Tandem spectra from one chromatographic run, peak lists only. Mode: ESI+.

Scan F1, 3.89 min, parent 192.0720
150.092 (100); 134.060 (45);
149.083 (36); 108.081 (34);
107.074 (29); 149.089 (18);
174.091 (10); 106.066 (8);
151.099 (5); 132.077 (4)

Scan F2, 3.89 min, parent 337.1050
194.049 (100); 205.138 (41);
235.144 (31); 243.105 (24);
191.118 (22); 291.091 (18);
192.142 (18); 194.037 (18);
114.095 (15); 293.154 (15);
205.118 (15); 179.106 (14);
219.123 (14); 293.137 (14);
234.141 (14); 234.096 (13);
149.101 (13); 193.086 (13);
191.105 (12); 166.121 (12);
302.168 (12); 309.071 (12);
147.046 (12); 148.113 (12);
133.100 (11); 137.098 (11);
160.073 (11); 152.034 (11)

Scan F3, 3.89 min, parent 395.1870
267.170 (100); 184.134 (26);
268.175 (18); 395.182 (11);
102.054 (10); 377.199 (10);
296.150 (8); 160.083 (6);
378.213 (6); 240.157 (6);
84.044 (5); 280.189 (5);
378.193 (5); 178.087 (5)

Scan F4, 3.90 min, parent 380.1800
362.194 (100); 128.032 (26);
380.182 (24); 318.209 (19);
128.040 (16); 363.193 (15);
274.181 (13); 321.127 (13);
193.088 (10); 130.093 (10);
276.171 (10); 116.107 (9);
180.068 (9); 162.127 (8);
340.105 (8); 294.174 (8);
110.022 (7); 201.127 (7);
363.212 (7); 220.147 (7);
235.095 (7); 205.173 (7);
331.707 (7); 115.041 (6);
286.151 (6); 322.181 (6);
166.074 (6); 86.098 (6)

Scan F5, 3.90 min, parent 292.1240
231.091 (100); 203.095 (42);
206.082 (38); 232.095 (14);
206.091 (14); 160.072 (13);
162.090 (13); 274.149 (11);
188.071 (11); 150.090 (10);
246.188 (9); 246.149 (9);
204.102 (8); 148.079 (7);
160.079 (7); 164.103 (7);
188.109 (7); 203.107 (7);
121.088 (7); 161.081 (6);
164.114 (6); 191.130 (6);
251.095 (6); 134.096 (5);
162.097 (5); 213.113 (5);
275.145 (5); 188.081 (5)

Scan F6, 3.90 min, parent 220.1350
202.160 (100); 172.114 (22);
158.098 (14); 173.122 (9);
162.126 (8); 203.159 (8);
203.171 (6); 162.136 (6);
146.104 (5); 160.113 (4);
108.079 (3); 205.148 (3)

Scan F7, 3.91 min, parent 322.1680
105.068 (100); 161.133 (75);
105.075 (72); 287.178 (44);
222.148 (43); 119.087 (36);
124.112 (29); 304.191 (29);
143.089 (28); 322.163 (28);
157.105 (27); 199.150 (25);
91.054 (24); 185.071 (23);
147.120 (20); 217.157 (20);
133.107 (20); 107.085 (19);
133.101 (19); 120.090 (18);
174.102 (17); 93.070 (17);
206.089 (16); 281.093 (15);
305.138 (15); 133.063 (15);
186.133 (15); 162.141 (14)

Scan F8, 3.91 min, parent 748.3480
748.356 (100); 734.366 (8);
734.858 (7); 725.845 (5);
734.342 (5); 739.350 (5);
601.266 (4); 296.197 (4);
682.797 (3); 713.818 (3);
650.301 (3); 101.070 (3);
247.114 (3); 706.305 (3);
691.336 (3); 683.314 (2);
347.123 (2); 521.228 (2);
691.820 (2); 705.824 (2);
709.247 (2); 658.313 (2);
699.821 (2); 710.298 (2);
197.128 (2); 245.118 (2);
484.230 (2); 369.205 (2)

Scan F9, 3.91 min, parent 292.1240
231.090 (100); 203.094 (22);
188.075 (21); 206.084 (20);
191.133 (17); 274.147 (17);
203.105 (15); 150.090 (13);
162.099 (11); 160.079 (11);
232.094 (11); 162.089 (9);
213.159 (8); 213.123 (8);
246.184 (8); 246.152 (8);
134.103 (7); 123.069 (7);
232.107 (7); 174.097 (7);
176.105 (7); 216.143 (6);
188.067 (6); 134.061 (6);
138.091 (6); 223.071 (5);
161.092 (5); 250.133 (5)

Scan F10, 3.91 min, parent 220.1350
202.160 (100); 162.130 (25);
172.113 (17); 158.097 (16);
203.163 (11); 108.081 (6);
146.096 (6); 107.075 (5);
121.043 (4); 147.107 (4);
173.120 (3); 108.089 (3);
176.104 (3)

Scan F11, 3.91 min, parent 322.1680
105.071 (100); 161.133 (54);
119.085 (52); 287.177 (27);
189.166 (26); 107.085 (26);
199.146 (24); 91.056 (24);
222.160 (24); 189.158 (20);
157.100 (19); 199.157 (19);
217.158 (19); 96.090 (18);
143.084 (17); 97.073 (17);
186.132 (16); 240.167 (16);
133.105 (16); 123.079 (15);
240.133 (15); 95.086 (15);
79.053 (15); 135.079 (15);
218.161 (15); 264.150 (15);
161.150 (14); 191.126 (14)

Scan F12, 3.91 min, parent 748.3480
748.359 (100); 739.357 (4);
600.763 (4); 296.206 (4);
734.872 (4); 735.360 (3);
698.833 (3); 371.241 (3);
740.358 (3); 691.353 (3);
734.365 (2); 734.344 (2);
650.305 (2); 72.082 (2);
706.311 (2); 356.203 (2);
706.336 (2); 136.079 (2);
739.862 (2); 382.264 (2);
462.268 (2); 570.779 (2);
245.108 (2); 683.320 (2);
705.812 (2); 717.316 (2);
732.261 (2); 296.192 (1)

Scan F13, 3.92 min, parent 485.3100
340.260 (100); 114.091 (99);
227.178 (81); 228.162 (60);
244.203 (44); 341.245 (44);
467.328 (34); 210.151 (13);
241.162 (12); 341.271 (11);
322.256 (9); 354.234 (9);
174.155 (8); 357.288 (8);
224.129 (7); 468.328 (6);
468.309 (6); 209.166 (5);
382.189 (5); 339.275 (5);
151.040 (4); 379.187 (4);
115.089 (4); 383.128 (4);
240.167 (4); 115.098 (4);
224.140 (4); 468.195 (4)

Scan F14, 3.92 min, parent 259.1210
129.071 (100); 185.122 (90);
121.064 (69); 172.117 (66);
160.114 (63); 158.053 (61);
200.076 (61); 145.101 (60);
156.138 (58); 122.103 (55);
175.040 (55); 216.106 (55);
103.054 (54); 174.089 (54);
145.110 (53); 178.086 (52);
231.056 (49); 172.107 (48);
186.068 (48); 145.093 (47);
174.132 (46); 176.105 (46);
231.092 (45); 123.085 (44);
120.078 (43); 161.084 (43);
189.092 (43); 150.086 (42)

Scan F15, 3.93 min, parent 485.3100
114.092 (100); 227.176 (99);
228.162 (97); 340.258 (61);
341.241 (44); 467.321 (41);
340.272 (33); 241.153 (27);
341.256 (24); 210.149 (21);
341.272 (17); 209.161 (17);
244.211 (16); 354.243 (16);
468.308 (15); 226.193 (15);
244.197 (14); 355.221 (13);
131.123 (11); 358.283 (9);
242.159 (8); 337.226 (8);
115.102 (8); 245.194 (7);
339.265 (7); 151.982 (7);
357.297 (6); 224.122 (6)

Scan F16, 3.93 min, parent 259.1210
93.076 (100); 172.115 (83);
200.146 (77); 158.099 (73);
170.079 (70); 145.107 (65);
214.086 (65); 148.074 (63);
174.095 (63); 230.124 (55);
133.101 (52); 202.131 (50);
120.091 (49); 190.130 (49);
132.077 (48); 154.077 (48);
209.046 (45); 200.109 (44);
143.089 (43); 167.046 (43);
141.058 (42); 215.115 (42);
111.076 (41); 69.034 (40);
123.081 (40); 214.168 (40);
200.132 (39); 142.068 (38)

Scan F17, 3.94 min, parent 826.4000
826.402 (100); 789.386 (12);
739.352 (11); 788.887 (9);
739.864 (6); 775.384 (5);
740.346 (3); 780.383 (3);
774.887 (3); 789.902 (3);
789.873 (3); 707.364 (3);
817.901 (2); 766.372 (2);
725.352 (2); 693.365 (2);
775.891 (2); 657.832 (2);
296.200 (2); 682.807 (2);
739.822 (1); 817.406 (1);
762.365 (1); 689.822 (1);
813.449 (1); 679.323 (1);
725.848 (1); 682.831 (1)

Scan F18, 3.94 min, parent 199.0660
107.086 (100); 79.055 (75);
91.058 (72); 105.071 (46);
91.051 (45); 77.039 (42);
128.066 (31); 115.055 (30);
107.051 (27); 135.082 (25);
67.055 (21); 129.067 (20);
93.071 (16); 117.071 (16);
105.077 (12); 127.052 (12);
65.040 (11); 130.074 (11);
111.080 (11); 96.963 (11);
80.058 (11); 83.046 (11);
81.069 (10); 93.066 (9);
108.088 (9); 117.077 (9);
97.032 (9); 77.046 (9)

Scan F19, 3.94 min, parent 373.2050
114.091 (100); 228.161 (62);
210.151 (11); 115.094 (6);
229.158 (5); 132.103 (4);
227.177 (4)

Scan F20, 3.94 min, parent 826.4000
826.402 (100); 788.884 (12);
789.385 (9); 739.350 (9);
774.895 (7); 789.889 (7);
739.855 (5); 775.402 (3);
707.368 (3); 707.854 (2);
775.893 (2); 296.201 (2);
817.899 (2); 774.857 (2);
690.826 (2); 766.378 (2);
790.383 (2); 732.834 (2);
788.921 (1); 679.322 (1);
740.364 (1); 684.852 (1);
658.316 (1); 817.388 (1);
779.873 (1); 682.802 (1);
608.341 (1); 723.834 (1)

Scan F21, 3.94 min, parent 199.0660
91.055 (100); 79.055 (75);
107.086 (52); 105.068 (36);
79.061 (34); 115.054 (27);
135.084 (23); 81.070 (21);
107.049 (19); 67.051 (16);
67.056 (16); 77.043 (13);
92.059 (12); 77.037 (12);
169.087 (12); 117.068 (11);
157.100 (11); 116.975 (10);
111.087 (10); 115.060 (10);
93.075 (9); 72.937 (9);
80.062 (9); 143.085 (9);
94.021 (9); 128.013 (9);
156.094 (8); 93.067 (8)

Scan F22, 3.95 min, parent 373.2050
114.092 (100); 228.160 (73);
210.149 (13); 115.099 (6);
156.136 (5); 229.159 (4);
182.160 (4); 132.106 (4);
245.186 (4); 227.178 (3);
182.151 (3)

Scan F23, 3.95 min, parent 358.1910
105.070 (100); 161.133 (93);
157.104 (79); 123.083 (72);
116.110 (69); 119.084 (69);
143.088 (68); 217.164 (62);
189.169 (47); 119.092 (45);
231.099 (40); 93.070 (35);
314.138 (33); 199.144 (31);
199.155 (30); 189.160 (29);
358.187 (29); 147.114 (28);
95.088 (28); 107.088 (26);
143.097 (25); 218.162 (23);
162.139 (23); 159.109 (23);
121.070 (22); 135.081 (20);
217.155 (19); 133.099 (18)

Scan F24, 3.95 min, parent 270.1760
109.099 (100); 170.118 (93);
109.105 (78); 152.106 (62);
153.092 (57); 125.095 (39);
124.113 (26); 153.099 (26);
152.116 (21); 67.052 (17);
67.057 (14); 81.072 (13);
188.128 (13); 83.086 (12);
107.083 (12); 93.072 (11);
123.083 (11); 110.102 (10);
111.080 (9); 110.110 (9);
169.093 (9); 255.116 (8);
107.096 (8); 91.053 (8);
107.089 (8); 79.054 (7);
124.123 (7); 227.109 (7)

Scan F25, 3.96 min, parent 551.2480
136.078 (100); 72.082 (26);
197.129 (25); 401.199 (21);
281.150 (19); 394.235 (17);
338.168 (15); 273.087 (14);
495.728 (14); 346.666 (14);
381.693 (14); 70.066 (14);
119.049 (14); 510.936 (13);
468.893 (12); 227.107 (12);
479.256 (12); 296.202 (11);
328.229 (11); 167.083 (10);
476.250 (10); 533.074 (10);
239.115 (10); 288.176 (10);
536.763 (10); 244.124 (9);
388.174 (9); 509.238 (9)

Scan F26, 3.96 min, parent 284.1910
125.098 (100); 107.084 (84);
143.109 (64); 109.065 (40);
112.114 (40); 107.091 (39);
166.123 (36); 142.120 (22);
98.062 (20); 125.057 (16);
127.113 (14); 97.102 (13);
105.072 (13); 266.209 (13);
81.074 (12); 141.114 (11);
71.050 (11); 108.092 (11);
126.099 (11); 107.048 (11);
144.112 (10); 110.102 (10);
155.116 (9); 109.101 (9);
137.108 (8); 91.054 (8);
96.077 (8); 124.115 (8)

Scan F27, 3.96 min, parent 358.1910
119.087 (100); 199.154 (71);
231.101 (42); 133.106 (42);
107.086 (41); 143.085 (41);
105.068 (32); 231.116 (29);
116.108 (29); 161.131 (27);
217.163 (25); 81.074 (24);
157.099 (23); 116.078 (23);
316.115 (21); 91.058 (21);
149.034 (19); 184.128 (18);
342.102 (18); 304.156 (18);
157.111 (18); 129.072 (17);
145.106 (17); 189.164 (16);
207.118 (16); 314.153 (15);
149.098 (15); 123.080 (14)

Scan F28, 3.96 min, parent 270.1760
109.102 (100); 170.118 (72);
152.108 (26); 110.105 (19);
153.096 (17); 83.086 (17);
125.100 (15); 124.112 (11);
124.119 (10); 67.053 (10);
95.089 (9); 114.099 (8);
188.130 (8); 135.085 (7);
112.115 (6); 111.077 (6);
165.102 (6); 81.073 (5);
135.077 (5); 165.073 (5);
125.093 (4); 81.068 (4);
253.096 (4); 93.069 (4);
107.091 (4); 122.092 (4);
224.141 (4); 79.052 (4)

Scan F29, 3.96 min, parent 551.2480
136.075 (100); 136.083 (77);
551.248 (40); 501.220 (35);
534.272 (34); 346.182 (29);
197.129 (28); 394.245 (26);
395.225 (26); 280.167 (23);
309.136 (23); 86.101 (22);
461.159 (20); 183.111 (19);
394.231 (18); 370.192 (17);
406.226 (17); 454.238 (17);
465.269 (17); 350.110 (17);
116.078 (17); 523.278 (17);
124.081 (16); 263.149 (16);
450.889 (16); 340.084 (15);
467.739 (15); 381.878 (15)

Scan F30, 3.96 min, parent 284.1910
125.096 (100); 109.066 (59);
166.125 (56); 107.090 (52);
112.110 (48); 143.108 (43);
112.118 (30); 107.083 (25);
149.097 (23); 98.062 (20);
266.220 (18); 94.071 (17);
109.060 (17); 114.100 (17);
225.113 (16); 197.092 (16);
91.055 (15); 97.102 (15);
111.050 (15); 142.122 (14);
123.074 (13); 107.097 (11);
206.077 (11); 125.061 (11);
169.101 (11); 223.066 (10);
225.103 (10); 83.087 (9)

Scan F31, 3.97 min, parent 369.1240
203.052 (100); 133.076 (55);
201.047 (47); 145.106 (43);
144.103 (41); 236.143 (39);
134.103 (35); 127.077 (35);
305.117 (35); 146.052 (34);
323.183 (33); 189.122 (33);
266.154 (33); 188.114 (32);
351.187 (32); 309.142 (31);
315.077 (31); 97.065 (28);
187.141 (27); 201.035 (27);
219.094 (26); 189.085 (25);
352.211 (25); 323.155 (23);
219.145 (23); 329.126 (22);
172.132 (22); 259.101 (22)

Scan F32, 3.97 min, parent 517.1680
317.086 (100); 223.101 (15);
223.089 (12); 335.099 (11);
165.093 (9); 318.087 (9);
335.114 (5); 224.096 (4);
500.277 (4); 179.054 (4);
318.109 (3)

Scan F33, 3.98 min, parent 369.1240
164.104 (100); 109.064 (93);
247.127 (85); 218.166 (84);
321.177 (74); 116.107 (68);
287.202 (65); 150.087 (64);
256.146 (62); 194.165 (61);
204.057 (56); 226.088 (56);
251.034 (56); 326.168 (56);
119.087 (54); 114.091 (51);
134.084 (51); 205.084 (51);
334.232 (50); 127.075 (49);
351.166 (49); 156.138 (47);
280.193 (44); 127.085 (43);
174.146 (43); 89.059 (43);
98.096 (42); 223.131 (41)

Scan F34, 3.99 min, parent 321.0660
188.082 (100); 304.188 (99);
304.155 (93); 119.087 (89);
191.135 (88); 261.128 (88);
201.142 (84); 245.149 (81);
185.178 (78); 146.103 (71);
120.093 (70); 246.054 (58);
242.156 (58); 119.051 (53);
240.169 (51); 205.050 (51);
231.103 (50); 243.104 (50);
278.197 (50); 166.088 (49);
180.135 (48); 222.148 (48);
243.068 (47); 114.093 (46);
208.095 (46); 180.108 (45);
264.158 (45); 137.107 (43)

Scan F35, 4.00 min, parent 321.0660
159.081 (100); 152.078 (99);
206.129 (89); 220.136 (63);
206.084 (62); 303.170 (61);
221.085 (59); 227.113 (58);
180.145 (56); 120.081 (56);
143.091 (56); 162.126 (55);
219.108 (52); 239.107 (50);
246.120 (49); 136.078 (48);
234.092 (45); 275.715 (45);
176.071 (43); 278.151 (43);
153.076 (42); 281.143 (42);
123.089 (40); 304.201 (40);
94.069 (40); 175.105 (39);
250.102 (39); 133.101 (39)

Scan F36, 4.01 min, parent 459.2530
133.087 (100); 89.063 (60);
89.056 (49); 174.151 (43);
459.247 (31); 284.164 (21);
122.105 (18); 442.234 (18);
442.272 (16); 136.118 (13);
442.251 (12); 261.149 (12);
360.191 (11); 213.170 (11);
156.141 (11); 395.125 (10);
117.055 (10); 267.173 (9);
86.101 (9); 177.108 (9);
177.119 (9); 388.226 (8);
131.073 (8); 398.232 (8);
172.139 (8); 108.078 (7);
341.106 (7); 307.068 (7)

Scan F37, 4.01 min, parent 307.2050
164.108 (100); 122.096 (13);
107.048 (13); 146.094 (12);
145.061 (11); 99.054 (9);
290.175 (8); 165.112 (7);
107.054 (7); 149.095 (6);
119.089 (5); 117.068 (5);
182.122 (5); 122.102 (4);
161.109 (4); 261.203 (4);
140.151 (4); 185.091 (4);
101.060 (4); 91.053 (4);
125.077 (3); 181.112 (3);
136.078 (3); 208.132 (3);
191.112 (3)

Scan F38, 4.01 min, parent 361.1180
303.142 (100); 304.151 (23);
303.158 (21); 321.143 (18);
303.125 (17); 153.091 (12);
361.121 (10); 215.093 (10);
349.082 (10); 320.143 (10);
344.150 (9); 190.048 (9);
304.139 (9); 172.141 (8);
267.792 (8); 344.226 (8);
199.121 (8); 203.085 (8);
91.057 (8); 152.078 (8);
111.082 (7); 222.120 (7);
262.111 (7); 315.119 (7);
133.102 (7); 321.123 (7);
162.146 (7); 138.052 (7)

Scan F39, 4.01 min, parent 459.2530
89.059 (100); 133.086 (85);
442.238 (19); 192.160 (13);
151.071 (12); 136.071 (10);
177.113 (9); 174.154 (8);
145.075 (8); 274.100 (7);
413.166 (7); 300.123 (7);
441.236 (7); 397.218 (7);
315.198 (7); 157.094 (6);
442.288 (6); 99.046 (6);
130.122 (6); 178.090 (6);
249.127 (6); 99.039 (6);
211.126 (6); 424.234 (6);
442.216 (6); 279.080 (5);
177.103 (5); 131.067 (5)

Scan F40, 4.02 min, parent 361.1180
303.143 (100); 303.159 (28);
317.153 (19); 211.112 (17);
262.146 (15); 204.062 (15);
262.114 (14); 321.140 (14);
174.147 (14); 99.045 (14);
241.124 (12); 261.155 (11);
160.102 (10); 260.166 (10);
113.061 (9); 306.127 (9);
208.097 (9); 216.146 (9);
155.127 (9); 307.128 (8);
217.147 (8); 315.205 (8);
343.142 (8); 157.093 (8);
189.125 (8); 222.116 (8);
155.067 (8); 113.078 (7)

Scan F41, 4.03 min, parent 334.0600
156.029 (100); 161.058 (49);
142.129 (43); 133.067 (39);
109.068 (38); 156.023 (34);
252.134 (33); 125.078 (33);
143.106 (31); 294.137 (29);
152.074 (25); 100.112 (25);
139.042 (24); 86.096 (24);
272.246 (24); 163.074 (23);
317.182 (23); 127.079 (21);
169.072 (20); 231.065 (20);
289.146 (19); 225.049 (19);
160.119 (18); 188.070 (18);
250.061 (18); 293.119 (18);
252.120 (18); 126.105 (18)

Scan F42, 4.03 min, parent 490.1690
472.182 (100); 258.138 (96);
103.041 (65); 490.175 (57);
412.161 (45); 454.176 (38);
473.192 (36); 276.148 (34);
430.188 (33); 269.116 (27);
462.206 (23); 178.125 (23);
133.089 (20); 155.033 (18);
286.127 (17); 121.098 (15);
149.065 (15); 473.219 (15);
104.043 (14); 177.121 (13);
186.037 (13); 274.116 (13);
295.053 (13); 174.150 (12);
369.103 (12); 413.184 (12);
410.257 (12); 112.043 (11)

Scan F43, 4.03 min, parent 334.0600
156.030 (100); 143.106 (63);
203.098 (48); 133.067 (44);
277.070 (42); 127.082 (39);
290.171 (34); 156.020 (30);
151.072 (29); 234.117 (27);
249.072 (26); 185.116 (25);
252.122 (24); 293.141 (24);
175.084 (23); 191.140 (22);
260.138 (22); 213.052 (22);
133.060 (21); 204.113 (21);
172.113 (20); 162.096 (20);
236.163 (20); 236.130 (19);
273.141 (19); 294.129 (19);
293.173 (19); 149.059 (18)

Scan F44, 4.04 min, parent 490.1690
103.039 (100); 472.182 (58);
133.086 (43); 412.164 (36);
258.132 (26); 178.122 (24);
89.062 (24); 347.141 (17);
285.173 (16); 330.085 (15);
280.194 (14); 112.114 (13);
177.122 (12); 312.073 (12);
224.132 (11); 122.075 (11);
140.035 (11); 240.126 (11);
463.231 (11); 276.143 (10);
114.091 (10); 286.126 (10);
413.179 (10); 284.080 (10);
158.050 (10); 444.698 (10);
86.099 (10); 177.112 (9)

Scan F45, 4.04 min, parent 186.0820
171.103 (100); 83.090 (97);
83.084 (86); 170.096 (59);
129.073 (42); 130.078 (42);
130.072 (30); 128.060 (23);
91.055 (21); 105.075 (19);
142.074 (19); 131.081 (17);
86.024 (17); 156.078 (17);
157.083 (16); 157.093 (16);
119.087 (15); 104.044 (15);
142.061 (14); 171.071 (14);
131.092 (13); 144.066 (13);
156.084 (13); 170.105 (13);
117.059 (12); 83.976 (12);
115.055 (11); 145.084 (11)

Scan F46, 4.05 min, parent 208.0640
84.960 (100); 149.095 (25);
107.088 (11); 149.103 (10);
148.112 (10); 105.069 (10);
105.074 (10); 91.054 (9);
121.090 (9); 91.059 (8);
192.079 (7); 190.123 (7);
130.068 (7); 131.086 (7);
152.068 (7); 119.084 (7);
123.080 (7); 162.129 (7);
103.057 (6); 117.074 (6);
144.083 (6); 164.073 (6);
153.068 (6); 180.070 (6);
65.040 (6); 145.110 (6);
190.150 (6); 131.080 (5)

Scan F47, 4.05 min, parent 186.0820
83.087 (100); 83.081 (74);
171.105 (69); 170.095 (55);
86.026 (47); 128.059 (43);
130.077 (35); 143.076 (31);
55.054 (31); 129.073 (29);
83.095 (27); 115.055 (27);
167.071 (24); 131.083 (21);
144.060 (19); 84.090 (17);
157.062 (16); 172.111 (16);
145.101 (14); 69.072 (13);
156.082 (13); 157.090 (13);
129.066 (12); 172.090 (11);
131.091 (11); 154.063 (10);
117.069 (10); 131.071 (10)

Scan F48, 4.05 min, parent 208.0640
84.960 (100); 91.055 (12);
105.069 (11); 133.090 (8);
145.102 (8); 131.086 (8);
149.092 (8); 93.044 (8);
92.068 (7); 93.074 (6);
139.051 (6); 191.125 (6);
141.072 (6); 148.113 (5);
108.080 (5); 124.047 (5);
82.039 (4); 146.066 (4);
190.135 (4); 101.045 (4);
107.088 (4); 165.057 (4);
149.102 (4); 173.135 (4);
121.109 (4); 151.076 (4);
162.124 (4); 193.068 (4)

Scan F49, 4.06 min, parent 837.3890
837.390 (100); 837.311 (1)

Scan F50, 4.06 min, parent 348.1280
133.064 (100); 161.061 (65);
105.072 (21); 110.072 (18);
133.074 (17); 193.089 (10);
98.099 (10); 266.138 (9);
156.074 (8); 215.125 (8);
105.077 (7); 248.125 (7);
105.067 (7); 189.061 (7);
229.150 (7); 110.078 (6);
162.063 (6); 189.051 (6);
151.058 (6); 330.209 (6);
106.072 (6); 144.111 (5);
266.150 (5); 330.175 (5);
193.098 (5); 202.090 (5);
263.109 (5); 188.081 (5)

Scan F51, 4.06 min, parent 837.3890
837.391 (100); 828.408 (1);
751.964 (1); 828.387 (1);
544.191 (1); 829.370 (1);
361.179 (1); 424.128 (1);
805.420 (1); 816.885 (1);
630.727 (1); 568.706 (1);
719.837 (1); 731.352 (1);
691.782 (1); 630.571 (1)

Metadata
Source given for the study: cover crops
Preparation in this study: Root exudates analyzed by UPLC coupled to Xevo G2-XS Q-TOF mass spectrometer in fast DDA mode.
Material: root exudate
Project: CoverCrop RootExudates LCMS/MS DDA
